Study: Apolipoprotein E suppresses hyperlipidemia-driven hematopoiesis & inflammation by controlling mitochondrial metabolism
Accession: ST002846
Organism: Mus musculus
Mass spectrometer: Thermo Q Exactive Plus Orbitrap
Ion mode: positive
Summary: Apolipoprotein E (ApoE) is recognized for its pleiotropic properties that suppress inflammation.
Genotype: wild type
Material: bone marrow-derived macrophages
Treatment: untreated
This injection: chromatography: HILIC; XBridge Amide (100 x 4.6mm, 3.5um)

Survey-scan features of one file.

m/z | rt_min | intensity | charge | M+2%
199.039 | 6.61 | 2.2e5 | - | -
763.171 | 6.63 | 1.3e5 | - | -
116.107 | 6.63 | 8.4e4 | - | -
399.121 | 6.63 | 6.8e4 | - | -
165.051 | 6.66 | 9.4e5 | - | -
115.063 | 6.66 | 1.4e5 | - | -
380.255 | 6.66 | 9.4e4 | - | -
200.103 | 6.66 | 7.9e4 | - | -
450.269 | 6.66 | 5.8e4 | - | -
245.099 | 6.69 | 8.6e4 | - | -
206.077 | 6.72 | 3.6e5 | - | -
199.999 | 6.72 | 3.1e5 | - | -
214.088 | 6.72 | 1.9e5 | - | -
397.126 | 6.72 | 1.6e5 | - | -
790.975 | 6.72 | 8.3e4 | - | -
241.025 | 6.72 | 5.4e4 | - | -
241.049 | 6.75 | 5.6e5 | - | -
791.760 | 6.75 | 9.7e4 | - | -
223.058 | 6.75 | 9.6e4 | - | -
272.185 | 6.75 | 7.6e4 | - | -
102.128 | 6.75 | 7.2e4 | - | -
208.075 | 6.75 | 5.9e4 | - | -
225.072 | 6.77 | 1.5e5 | - | -
98.919 | 6.77 | 1.0e5 | - | -
438.205 | 6.77 | 9.4e4 | - | -
114.892 | 6.77 | 8.7e4 | - | -
100.076 | 6.77 | 8.4e4 | - | -
145.097 | 6.77 | 5.9e4 | - | -
292.227 | 6.80 | 3.7e5 | - | -
96.922 | 6.80 | 3.2e5 | - | -
139.050 | 6.80 | 2.5e5 | - | -
175.107 | 6.80 | 2.1e5 | - | -
113.107 | 6.80 | 1.7e5 | - | -
243.134 | 6.80 | 1.3e5 | - | -
217.107 | 6.80 | 1.0e5 | - | -
126.066 | 6.80 | 9.6e4 | - | -
312.155 | 6.80 | 8.1e4 | - | -
190.144 | 6.80 | 7.0e4 | - | -
182.081 | 6.80 | 5.6e4 | - | -
266.138 | 6.80 | 5.0e4 | - | -
302.196 | 6.83 | 6.6e5 | - | -
101.071 | 6.83 | 4.4e5 | - | -
152.070 | 6.83 | 4.3e5 | - | -
196.077 | 6.83 | 4.3e5 | - | -
252.144 | 6.83 | 2.0e5 | - | -
80.948 | 6.83 | 1.9e5 | - | -
177.102 | 6.83 | 1.9e5 | - | -
202.161 | 6.83 | 1.4e5 | - | -
207.122 | 6.83 | 1.2e5 | - | -
156.984 | 6.83 | 1.1e5 | - | -
235.117 | 6.83 | 1.0e5 | - | -
282.191 | 6.83 | 8.0e4 | - | -
125.071 | 6.83 | 7.9e4 | - | -
180.102 | 6.83 | 7.6e4 | - | -
121.974 | 6.83 | 7.1e4 | - | -
162.112 | 6.83 | 7.0e4 | - | -
266.105 | 6.83 | 6.9e4 | - | -
215.983 | 6.83 | 6.2e4 | - | -
247.166 | 6.86 | 5.8e5 | 1 | -
198.010 | 6.86 | 3.2e5 | - | -
425.137 | 6.86 | 2.4e5 | 1 | -
160.075 | 6.86 | 1.5e5 | - | -
195.081 | 6.86 | 9.9e4 | - | -
238.164 | 6.86 | 9.3e4 | - | -
326.217 | 6.86 | 5.7e4 | - | -
228.098 | 6.89 | 3.6e5 | - | -
209.987 | 6.89 | 1.7e5 | - | -
211.984 | 6.89 | 1.0e5 | - | -
170.117 | 6.89 | 9.3e4 | - | -
134.060 | 6.89 | 7.7e4 | - | -
196.007 | 6.89 | 7.4e4 | - | -
344.227 | 6.89 | 5.3e4 | - | -
112.050 | 6.92 | 4.0e5 | - | -
224.149 | 6.92 | 1.7e5 | - | -
176.128 | 6.92 | 1.2e5 | - | -
152.107 | 6.92 | 1.2e5 | - | -
722.013 | 6.92 | 8.8e4 | - | -
200.007 | 6.92 | 8.7e4 | - | -
768.854 | 6.92 | 5.7e4 | - | -
188.128 | 6.94 | 1.5e5 | - | -
244.154 | 6.94 | 1.3e5 | - | -
251.185 | 6.94 | 7.9e4 | - | -
146.117 | 6.97 | 5.7e4 | - | -
735.992 | 7.00 | 1.9e5 | - | -
108.081 | 7.00 | 6.0e4 | - | -
239.149 | 7.00 | 4.9e4 | - | -
399.122 | 7.03 | 6.5e4 | - | -
256.175 | 7.03 | 6.4e4 | - | -
124.087 | 7.06 | 2.4e5 | - | -
528.179 | 7.06 | 7.0e4 | - | -
111.092 | 7.06 | 5.8e4 | - | -
545.206 | 7.06 | 5.7e4 | - | -
250.180 | 7.09 | 2.5e5 | - | -
170.129 | 7.09 | 1.6e5 | - | -
718.020 | 7.09 | 1.1e5 | - | -
223.117 | 7.09 | 8.5e4 | - | -
278.211 | 7.12 | 4.2e5 | 1 | -
264.196 | 7.12 | 1.8e5 | - | -
198.160 | 7.12 | 1.1e5 | - | -
320.222 | 7.12 | 5.0e4 | - | -
118.123 | 7.15 | 1.3e6 | 1 | -
138.091 | 7.15 | 2.8e5 | - | -
99.092 | 7.15 | 1.8e5 | - | -
119.085 | 7.15 | 5.0e4 | - | -
240.144 | 7.18 | 3.9e5 | - | -
534.312 | 7.18 | 1.2e5 | - | -
731.997 | 7.21 | 1.9e5 | - | -
134.117 | 7.24 | 8.6e5 | - | -
73.076 | 7.24 | 6.6e4 | - | -
341.045 | 7.24 | 5.7e4 | - | -
258.170 | 7.24 | 5.5e4 | - | -
312.165 | 7.24 | 5.3e4 | - | -
232.154 | 7.26 | 1.6e6 | 1 | -
130.097 | 7.26 | 5.0e5 | - | -
130.109 | 7.26 | 1.6e5 | - | -
473.554 | 7.26 | 6.6e4 | - | -
79.894 | 7.26 | 5.4e4 | - | -
96.064 | 7.26 | 5.1e4 | - | -
733.995 | 7.29 | 2.4e5 | - | -
490.285 | 7.29 | 1.7e5 | - | -
276.180 | 7.29 | 1.1e5 | - | -
196.118 | 7.29 | 1.0e5 | - | -
472.555 | 7.29 | 7.2e4 | - | -
870.076 | 7.29 | 6.8e4 | - | -
715.087 | 7.29 | 6.4e4 | - | -
878.064 | 7.29 | 6.1e4 | - | -
179.091 | 7.29 | 5.8e4 | - | -
210.079 | 7.29 | 5.7e4 | - | -
74.071 | 7.32 | 5.0e5 | - | -
283.050 | 7.32 | 1.7e5 | - | -
116.107 | 7.32 | 1.6e5 | - | -
737.988 | 7.32 | 1.3e5 | - | -
152.107 | 7.32 | 1.2e5 | - | -
720.017 | 7.32 | 8.9e4 | - | -
715.112 | 7.32 | 5.1e4 | - | -
207.113 | 7.35 | 4.4e5 | 1 | -
131.081 | 7.35 | 7.0e4 | - | -
159.092 | 7.35 | 6.8e4 | - | -
149.060 | 7.35 | 6.8e4 | - | -
443.057 | 7.35 | 6.6e4 | - | -
310.131 | 7.35 | 5.3e4 | - | -
79.229 | 7.38 | 4.6e5 | - | -
166.083 | 7.38 | 4.2e5 | - | -
446.259 | 7.38 | 2.7e5 | - | -
148.097 | 7.38 | 1.6e5 | - | -
166.094 | 7.38 | 1.4e5 | - | -
148.133 | 7.38 | 1.1e5 | - | -
130.065 | 7.38 | 8.5e4 | - | -
190.086 | 7.38 | 7.3e4 | - | -
60.064 | 7.38 | 6.2e4 | - | -
873.569 | 7.38 | 5.8e4 | - | -
188.070 | 7.41 | 1.0e6 | 1 | -
104.101 | 7.41 | 6.2e5 | - | -
104.114 | 7.41 | 4.6e5 | - | -
442.059 | 7.41 | 2.3e5 | - | -
662.059 | 7.41 | 1.8e5 | - | -
144.081 | 7.41 | 1.1e5 | - | -
712.565 | 7.41 | 8.3e4 | - | -
103.054 | 7.41 | 5.7e4 | - | -
147.117 | 7.44 | 1.5e6 | - | -
104.095 | 7.44 | 8.0e5 | - | -
104.071 | 7.44 | 7.1e5 | - | -
104.101 | 7.44 | 5.2e5 | - | -
104.118 | 7.44 | 4.7e5 | - | -
76.076 | 7.44 | 1.6e5 | - | -
167.083 | 7.44 | 9.7e4 | - | -
730.000 | 7.44 | 9.6e4 | - | -
716.023 | 7.44 | 9.2e4 | - | -
130.159 | 7.44 | 8.8e4 | - | -
344.041 | 7.44 | 8.7e4 | - | -
250.127 | 7.44 | 8.2e4 | - | -
146.060 | 7.44 | 7.1e4 | - | -
226.091 | 7.46 | 7.1e5 | - | -
425.137 | 7.46 | 6.7e5 | 1 | -
88.076 | 7.46 | 5.7e5 | - | -
60.081 | 7.46 | 5.7e5 | - | -
873.073 | 7.46 | 2.9e5 | - | -
225.095 | 7.46 | 1.8e5 | - | -
182.084 | 7.46 | 1.4e5 | - | -
419.551 | 7.46 | 1.4e5 | - | -
395.047 | 7.46 | 1.4e5 | - | -
86.060 | 7.46 | 1.4e5 | - | -
104.603 | 7.46 | 1.3e5 | - | -
124.076 | 7.46 | 1.2e5 | - | -
118.065 | 7.46 | 1.0e5 | - | -
268.138 | 7.46 | 7.7e4 | - | -
131.049 | 7.46 | 7.7e4 | - | -
610.054 | 7.46 | 7.2e4 | - | -
869.076 | 7.46 | 7.0e4 | - | -
64.016 | 7.49 | 5.3e5 | - | -
402.233 | 7.49 | 3.3e5 | - | -
393.050 | 7.49 | 3.1e5 | - | -
132.107 | 7.49 | 2.7e5 | - | -
132.096 | 7.49 | 2.2e5 | - | -
103.613 | 7.49 | 9.9e4 | - | -
554.556 | 7.49 | 9.2e4 | - | -
168.090 | 7.49 | 8.8e4 | - | -
337.051 | 7.49 | 7.5e4 | - | -
157.097 | 7.52 | 3.2e5 | - | -
264.196 | 7.52 | 3.2e5 | - | -
555.055 | 7.52 | 2.7e5 | - | -
603.064 | 7.52 | 1.3e5 | - | -
162.112 | 7.55 | 2.1e5 | - | -
180.102 | 7.55 | 1.1e5 | - | -
133.108 | 7.55 | 8.5e4 | - | -
171.084 | 7.55 | 5.1e4 | - | -
134.117 | 7.58 | 8.4e5 | - | -
304.212 | 7.58 | 7.2e4 | - | -
552.559 | 7.58 | 5.2e4 | - | -
60.056 | 7.60 | 9.6e5 | - | -
358.207 | 7.60 | 4.6e5 | 1 | -
174.112 | 7.60 | 1.7e5 | - | -
708.072 | 7.60 | 1.0e5 | - | -
411.122 | 7.63 | 1.0e5 | - | -
392.051 | 7.63 | 5.0e4 | - | -
472.555 | 7.66 | 8.8e4 | - | -
505.047 | 7.66 | 8.2e4 | - | -
102.091 | 7.66 | 6.0e4 | - | -
446.053 | 7.69 | 7.6e5 | 1 | 63
460.120 | 7.69 | 6.4e5 | 1 | -
497.059 | 7.69 | 4.9e5 | - | -
120.102 | 7.69 | 3.4e5 | - | -
342.044 | 7.69 | 3.1e5 | - | -
660.062 | 7.69 | 2.0e5 | - | -
604.064 | 7.69 | 1.6e5 | - | -
471.556 | 7.69 | 9.4e4 | - | -
713.129 | 7.69 | 9.1e4 | - | -
711.132 | 7.69 | 7.7e4 | - | -
366.548 | 7.69 | 5.3e4 | - | -
725.047 | 7.69 | 5.2e4 | - | -
707.074 | 7.72 | 1.3e6 | - | -
338.050 | 7.72 | 9.3e5 | - | -
314.181 | 7.72 | 8.4e5 | 1 | -
340.047 | 7.72 | 7.6e5 | - | -
721.053 | 7.72 | 7.4e5 | 1 | 27
499.056 | 7.72 | 6.8e5 | 1 | 73
444.056 | 7.72 | 6.8e5 | 1 | -
552.060 | 7.72 | 6.6e5 | - | -
554.056 | 7.72 | 5.3e5 | - | -
79.007 | 7.72 | 4.5e5 | - | -
79.451 | 7.72 | 4.2e5 | - | -
551.061 | 7.72 | 3.8e5 | - | -
607.059 | 7.72 | 3.6e5 | 1 | 47
605.062 | 7.72 | 3.3e5 | - | -
550.063 | 7.72 | 3.0e5 | - | -
606.061 | 7.72 | 2.6e5 | - | -
285.047 | 7.72 | 2.5e5 | - | -
874.071 | 7.72 | 2.4e5 | - | -
79.005 | 7.72 | 2.3e5 | - | -
79.449 | 7.72 | 2.2e5 | - | -
79.672 | 7.72 | 2.2e5 | - | -
78.785 | 7.72 | 2.2e5 | - | -
872.074 | 7.72 | 2.1e5 | - | -
556.053 | 7.72 | 2.0e5 | 1 | 30
287.044 | 7.72 | 1.7e5 | - | -
495.062 | 7.72 | 1.7e5 | - | -
871.075 | 7.72 | 1.6e5 | - | -
389.056 | 7.72 | 1.2e5 | - | -
79.671 | 7.72 | 1.2e5 | - | -
78.784 | 7.72 | 1.2e5 | - | -
297.154 | 7.72 | 1.1e5 | - | -
197.092 | 7.72 | 1.1e5 | - | -
420.550 | 7.72 | 1.1e5 | - | -
319.136 | 7.72 | 1.1e5 | - | -
417.555 | 7.72 | 1.0e5 | - | -
870.076 | 7.72 | 1.0e5 | - | -
611.053 | 7.72 | 8.7e4 | - | -
79.894 | 7.72 | 7.6e4 | - | -
289.041 | 7.72 | 6.4e4 | - | -
364.551 | 7.72 | 6.4e4 | - | -
553.558 | 7.72 | 5.5e4 | - | -
367.547 | 7.72 | 5.1e4 | - | -
90.091 | 7.75 | 1.1e6 | - | -
553.058 | 7.75 | 5.4e5 | - | -
177.043 | 7.75 | 3.6e5 | - | -
179.040 | 7.75 | 3.3e5 | - | -
79.227 | 7.75 | 2.7e5 | - | -
391.053 | 7.75 | 2.7e5 | - | -
503.050 | 7.75 | 2.5e5 | - | -
875.069 | 7.75 | 2.3e5 | 1 | 49
173.092 | 7.75 | 1.5e5 | - | -
339.048 | 7.75 | 1.5e5 | - | -
189.087 | 7.75 | 1.4e5 | - | -
418.553 | 7.75 | 1.3e5 | - | -
656.067 | 7.75 | 1.3e5 | - | -
303.199 | 7.75 | 1.2e5 | - | -
549.064 | 7.75 | 8.6e4 | - | -
365.550 | 7.75 | 8.5e4 | - | -
664.056 | 7.75 | 6.7e4 | - | -
292.191 | 7.75 | 5.4e4 | - | -
452.044 | 7.75 | 5.0e4 | - | -
336.053 | 7.77 | 4.7e5 | - | -
450.047 | 7.77 | 1.9e5 | - | -
658.065 | 7.77 | 1.8e5 | - | -
216.123 | 7.77 | 6.0e4 | - | -
147.076 | 7.80 | 5.4e5 | - | -
148.060 | 7.80 | 2.9e5 | - | -
171.076 | 7.80 | 2.1e5 | - | -
146.027 | 7.80 | 1.7e5 | - | -
181.037 | 7.80 | 1.2e5 | - | -
713.564 | 7.80 | 5.8e4 | - | -
130.050 | 7.83 | 7.2e5 | - | -
159.065 | 7.83 | 1.9e5 | - | -
124.039 | 7.83 | 1.1e5 | - | -
169.061 | 7.83 | 8.9e4 | - | -
134.027 | 7.86 | 9.7e5 | - | -
144.065 | 7.86 | 8.4e5 | - | -
250.180 | 7.86 | 7.6e5 | - | -
158.081 | 7.86 | 4.9e5 | - | -
189.058 | 7.86 | 4.5e5 | - | -
217.082 | 7.86 | 4.3e5 | - | -
159.076 | 7.86 | 3.6e5 | - | -
132.093 | 7.86 | 2.9e5 | - | -
132.084 | 7.86 | 1.7e5 | - | -
151.096 | 7.86 | 1.7e5 | - | -
69.070 | 7.86 | 1.2e5 | - | -
240.144 | 7.86 | 1.1e5 | - | -
232.154 | 7.86 | 1.0e5 | - | -
168.123 | 7.86 | 9.9e4 | - | -
244.118 | 7.86 | 8.7e4 | - | -
120.982 | 7.86 | 8.6e4 | - | -
183.076 | 7.86 | 8.4e4 | - | -
154.050 | 7.86 | 6.8e4 | - | -
275.110 | 7.89 | 1.2e6 | - | -
142.086 | 7.89 | 7.0e5 | - | -
172.097 | 7.89 | 5.7e5 | - | -
133.099 | 7.89 | 5.7e5 | - | -
130.086 | 7.89 | 4.8e5 | - | -
291.084 | 7.89 | 4.2e5 | - | -
163.096 | 7.89 | 3.8e5 | - | -
184.097 | 7.89 | 3.2e5 | - | -
290.196 | 7.89 | 3.2e5 | - | -
355.112 | 7.89 | 2.9e5 | - | -
204.087 | 7.89 | 2.8e5 | - | -
137.046 | 7.89 | 2.8e5 | - | -
313.104 | 7.89 | 2.6e5 | - | -
191.091 | 7.89 | 2.5e5 | - | -
324.091 | 7.89 | 2.5e5 | - | -
237.087 | 7.89 | 2.5e5 | - | -
292.175 | 7.89 | 2.4e5 | - | -
188.091 | 7.89 | 2.3e5 | - | -
311.125 | 7.89 | 2.2e5 | - | -
199.073 | 7.89 | 1.7e5 | - | -
222.097 | 7.89 | 1.7e5 | - | -
276.180 | 7.89 | 1.6e5 | - | -
155.070 | 7.89 | 1.6e5 | - | -
348.201 | 7.89 | 1.4e5 | - | -
224.113 | 7.89 | 1.4e5 | - | -
156.959 | 7.89 | 1.4e5 | - | -
244.093 | 7.89 | 1.4e5 | - | -
203.102 | 7.89 | 1.3e5 | - | -
228.195 | 7.89 | 1.2e5 | - | -
129.066 | 7.89 | 1.2e5 | - | -
186.076 | 7.89 | 1.2e5 | - | -
168.066 | 7.89 | 1.1e5 | - | -
185.092 | 7.89 | 1.1e5 | - | -
279.093 | 7.89 | 1.1e5 | - | -
278.160 | 7.89 | 1.1e5 | - | -
276.144 | 7.89 | 1.1e5 | - | -
381.168 | 7.89 | 1.1e5 | - | -
159.091 | 7.89 | 1.1e5 | - | -
334.185 | 7.89 | 1.1e5 | - | -
114.055 | 7.89 | 1.0e5 | - | -
154.086 | 7.89 | 8.5e4 | - | -
304.211 | 7.89 | 8.5e4 | - | -
143.070 | 7.89 | 7.9e4 | - | -
181.097 | 7.89 | 7.9e4 | - | -
200.164 | 7.89 | 7.4e4 | - | -
214.107 | 7.89 | 7.2e4 | - | -
160.042 | 7.89 | 7.1e4 | - | -
160.097 | 7.91 | 1.2e6 | - | -
132.106 | 7.91 | 1.1e6 | - | -
132.097 | 7.91 | 1.1e6 | - | -
202.107 | 7.91 | 1.0e6 | - | -
136.062 | 7.91 | 5.5e5 | - | -
198.010 | 7.91 | 5.2e5 | - | -
243.134 | 7.91 | 3.4e5 | - | -
132.154 | 7.91 | 2.7e5 | - | -
209.987 | 7.91 | 2.7e5 | - | -
132.066 | 7.91 | 2.4e5 | - | -
182.079 | 7.91 | 2.4e5 | - | -
154.061 | 7.91 | 2.3e5 | - | -
312.155 | 7.91 | 1.8e5 | - | -
132.112 | 7.91 | 1.8e5 | - | -
295.151 | 7.91 | 1.8e5 | - | -
299.089 | 7.91 | 1.7e5 | - | -
218.148 | 7.91 | 1.7e5 | - | -
156.984 | 7.91 | 1.6e5 | - | -
125.059 | 7.91 | 1.6e5 | - | -
103.955 | 7.91 | 1.6e5 | - | -
200.091 | 7.91 | 1.6e5 | - | -
117.102 | 7.91 | 1.5e5 | - | -
297.109 | 7.91 | 1.4e5 | - | -
131.081 | 7.91 | 1.3e5 | - | -
232.118 | 7.91 | 1.3e5 | - | -
196.097 | 7.91 | 1.3e5 | - | -
408.179 | 7.91 | 1.2e5 | - | -
226.107 | 7.91 | 1.1e5 | - | -
170.117 | 7.91 | 1.1e5 | - | -
260.160 | 7.91 | 1.1e5 | - | -
